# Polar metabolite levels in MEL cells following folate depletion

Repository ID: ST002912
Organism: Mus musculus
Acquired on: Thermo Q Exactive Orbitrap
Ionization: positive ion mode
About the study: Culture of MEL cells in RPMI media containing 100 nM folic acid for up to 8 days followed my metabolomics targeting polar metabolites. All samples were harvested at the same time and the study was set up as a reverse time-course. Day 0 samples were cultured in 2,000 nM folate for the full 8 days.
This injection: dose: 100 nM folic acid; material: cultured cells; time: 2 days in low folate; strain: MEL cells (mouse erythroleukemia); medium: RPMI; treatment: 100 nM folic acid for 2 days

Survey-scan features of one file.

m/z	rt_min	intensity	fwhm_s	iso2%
70.065	10.37	1.1e5	21	-
637.136	10.37	1.0e5	14	-
761.585	10.37	7.7e4	11	-
212.164	10.37	6.7e4	48	-
358.233	10.37	6.6e4	48	-
265.079	10.37	6.0e4	9	-
191.066	10.40	4.5e5	16	-
868.137	10.40	2.8e5	14	-
192.050	10.40	2.8e5	57	-
273.253	10.40	2.6e5	248	-
279.159	10.40	2.4e5	272	-
188.032	10.40	1.7e5	11	-
173.021	10.40	1.2e5	9	-
242.042	10.40	1.1e5	9	-
148.067	10.40	1.1e5	14	-
357.194	10.40	1.1e5	7	-
246.133	10.40	9.1e4	25	-
151.096	10.40	8.5e4	44	-
241.059	10.40	8.2e4	141	-
407.096	10.40	8.1e4	7	-
361.135	10.40	7.2e4	29	-
316.284	10.40	7.0e4	46	-
344.228	10.40	6.2e4	14	-
262.103	10.42	4.8e5	24	-
282.034	10.42	2.1e5	10	-
276.119	10.44	5.5e5	15	-
365.113	10.44	2.7e5	15	-
124.041	10.44	9.4e4	28	-
401.060	10.44	6.3e4	9	-
192.080	10.48	5.9e5	21	-
950.187	10.48	1.6e5	7	-
568.185	10.48	1.2e5	14	-
387.094	10.48	1.1e5	13	-
950.329	10.48	9.5e4	14	-
275.171	10.48	8.2e4	13	-
171.185	10.48	8.2e4	48	-
415.042	10.48	7.6e4	57	-
331.076	10.48	7.4e4	17	-
492.008	10.50	1.8e5	14	-
347.167	10.50	1.1e5	13	-
